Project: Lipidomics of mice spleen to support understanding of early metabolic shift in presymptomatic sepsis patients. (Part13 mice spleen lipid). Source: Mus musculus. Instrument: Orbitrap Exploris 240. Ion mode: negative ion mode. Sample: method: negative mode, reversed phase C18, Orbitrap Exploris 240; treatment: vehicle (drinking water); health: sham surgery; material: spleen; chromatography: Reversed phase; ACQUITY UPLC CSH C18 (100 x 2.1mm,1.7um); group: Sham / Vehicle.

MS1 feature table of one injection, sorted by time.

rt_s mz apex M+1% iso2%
664 493.242 4.0e5 29 -
664 299.002 3.2e5 - -
664 886.519 1.4e5 - -
665 842.529 3.1e5 56 -
665 1063.136 1.3e5 85 51
665 219.845 8.4e5 - -
666 920.554 1.8e5 51 -
666 1090.157 1.5e5 64 37
668 858.581 3.1e5 49 14
668 1139.154 2.4e5 105 101
668 1089.160 1.4e5 - -
669 1025.161 1.1e6 92 96
669 780.564 1.3e5 - -
670 664.309 1.7e5 33 -
672 1198.030 2.0e5 74 66
672 1187.135 1.3e5 94 102
673 1196.031 1.4e5 89 -
675 882.622 1.7e5 - -
676 868.606 1.4e5 57 19
680 776.557 8.5e5 51 -
680 1073.167 1.9e5 62 38
685 743.139 7.2e5 67 55
685 949.157 1.4e5 86 75
685 674.513 1.3e5 42 -
685 988.046 1.1e6 68 52
685 977.152 7.3e5 82 68
685 996.077 5.5e5 82 102
685 976.019 1.8e5 77 -
685 1010.128 1.6e5 71 89
685 1006.105 1.3e5 77 73
686 986.048 8.1e5 87 -
686 978.018 2.6e5 66 68
692 816.612 1.8e5 54 14
694 752.559 6.6e5 46 13
694 840.612 4.5e5 56 -
698 249.978 6.6e5 7 -
698 235.926 6.4e5 - -
698 215.868 6.1e5 - -
698 205.840 6.0e5 - -
698 239.949 5.0e5 - -
698 225.897 4.7e5 - -
698 217.866 4.2e5 - -
698 229.921 3.6e5 - -
698 209.834 2.1e5 - -
698 352.854 2.1e5 - -
698 231.932 1.9e5 - -
698 241.946 1.5e5 - -
698 227.894 1.5e5 - -
701 1139.153 1.4e5 90 -
704 1141.153 1.3e5 - -
706 792.554 6.1e5 48 16
708 768.554 1.1e6 49 14
708 778.574 3.7e5 50 14
709 1198.030 1.3e5 75 61
710 219.892 1.4e5 - -
713 1028.159 3.9e5 55 31
713 261.892 2.7e5 - -
715 221.842 6.0e5 - -
715 255.822 2.7e5 - -
715 257.819 2.3e5 - -
716 880.501 4.9e5 54 -
716 882.622 5.8e5 55 19
716 948.489 3.2e5 - -
716 1016.476 1.5e5 50 -
717 818.531 8.2e5 - -
717 502.137 3.3e5 31 -
717 1115.211 1.6e5 103 108
717 887.521 1.4e5 - -
717 1010.459 1.4e5 43 -
717 848.511 1.3e5 50 -
718 263.889 1.9e5 - -
718 492.109 2.8e5 33 92
718 808.502 1.9e5 46 -
719 819.534 4.1e5 32 -
719 886.518 2.6e5 - -
719 949.493 1.7e5 - -
719 308.908 1.5e5 - -
720 504.135 2.3e5 - -
720 1057.224 1.3e5 95 82
722 829.643 3.0e5 46 16
724 803.628 1.0e6 50 -
724 965.194 4.4e5 88 89
724 894.156 2.3e5 - -
725 1014.199 7.3e5 57 25
725 1082.189 3.8e5 - -
725 1028.192 4.2e5 - -
725 1030.192 4.2e5 63 36
725 816.611 1.3e5 - -
726 1003.170 3.4e5 67 51
726 726.544 2.8e5 47 -
726 1110.118 1.6e5 - -
727 702.544 2.4e5 45 13
727 895.154 2.3e5 50 -
727 780.554 1.9e5 55 -
727 1090.060 1.3e5 - -
727 1079.187 7.4e5 91 92
727 1029.193 4.2e5 - -
727 1100.089 3.8e5 85 100
727 893.155 3.0e5 - -
727 1001.171 2.9e5 89 -
727 1083.188 2.1e5 51 27
727 1137.066 2.0e5 - -
727 1092.059 2.0e5 87 -
727 1136.065 1.7e5 - -
727 1091.062 1.4e5 - -
728 1127.169 3.0e5 108 94
728 1111.120 1.3e5 96 -
729 1138.063 2.8e5 73 60
729 874.578 2.1e5 45 17
733 1027.160 7.1e5 - -
733 1025.161 7.1e5 - -
734 1198.028 1.4e5 72 60
735 1028.158 3.9e5 60 -
735 1026.162 7.4e5 - -
737 303.939 1.6e5 - -
751 985.617 1.7e5 56 -
752 726.544 5.6e5 46 -
752 923.646 3.2e5 - -
753 1096.106 1.8e5 66 61
753 570.846 1.3e5 - -
753 1064.187 3.9e5 98 83
753 900.594 2.4e5 48 -
753 1141.146 2.1e5 - -
753 1068.202 1.8e5 77 93
754 752.559 1.1e6 48 -
754 1036.095 7.8e5 73 74
754 1034.097 4.6e5 79 -
754 1007.235 2.5e5 83 94
754 1104.137 1.6e5 - -
754 1025.161 5.8e5 99 94
754 1105.139 1.8e5 99 76
754 924.650 1.7e5 - -
755 1094.108 1.3e5 - -
756 829.643 2.6e5 - -
756 1139.153 2.0e5 - -
756 1142.143 1.7e5 77 -
756 1162.052 1.5e5 70 50
758 830.646 1.3e5 40 -
760 778.574 2.5e5 - -
760 1062.066 1.3e5 73 58
760 1053.169 1.3e5 - -
763 779.578 1.3e5 - -
765 1093.058 5.3e5 - -
766 1095.055 2.7e5 62 -
766 1106.081 1.5e5 - -
767 304.914 7.8e5 - -
767 893.155 3.6e5 84 -
768 1001.171 9.7e5 98 -
768 1028.192 7.9e5 85 89
768 1092.058 6.9e5 - -
768 1090.060 5.0e5 88 -
768 1024.177 1.7e5 - -
768 896.154 1.5e5 54 32
768 992.515 1.3e5 54 -
768 862.557 3.4e5 50 23
770 1100.089 1.1e6 95 -
770 207.837 5.5e5 - -
770 239.949 4.7e5 - -
770 1110.117 4.5e5 93 77
770 352.853 2.2e5 - -
770 209.834 2.1e5 - -
770 241.946 1.5e5 - -
770 221.889 1.5e5 - -
772 924.528 2.1e5 - -
775 627.531 1.3e5 51 -
778 610.541 5.2e5 42 -
778 600.513 2.1e5 36 -
778 908.638 1.7e5 62 -
781 882.622 1.4e5 - -
782 1085.164 3.2e5 - -
782 1115.133 1.3e5 - -
783 1090.060 6.0e5 93 -
783 1037.196 1.4e5 96 70
783 365.884 1.3e5 - -
783 1092.058 8.6e5 76 59
783 1110.118 4.5e5 108 96
783 1057.090 1.7e5 69 55
783 1116.136 1.3e5 67 55
784 1001.171 9.7e5 88 -
784 1152.019 3.7e5 82 70
784 859.625 2.4e5 37 -
784 805.104 1.8e5 - -
784 1024.178 1.5e5 - -
784 1055.092 1.3e5 106 -
784 1145.138 1.3e5 - -
785 1162.051 3.8e5 77 48
785 1088.156 2.9e5 - -
785 728.560 2.6e5 47 -
785 1160.052 2.6e5 99 -
785 1150.019 2.4e5 97 -
785 1090.156 2.2e5 - -
785 718.539 2.1e5 42 -
785 1114.128 1.5e5 - -
787 1232.197 3.0e5 69 44
787 1179.205 2.3e5 77 61
787 1250.105 1.4e5 105 -
787 928.080 1.6e5 73 -
787 1151.189 1.4e5 - -
787 926.079 1.3e5 - -
788 1237.144 2.9e5 - -
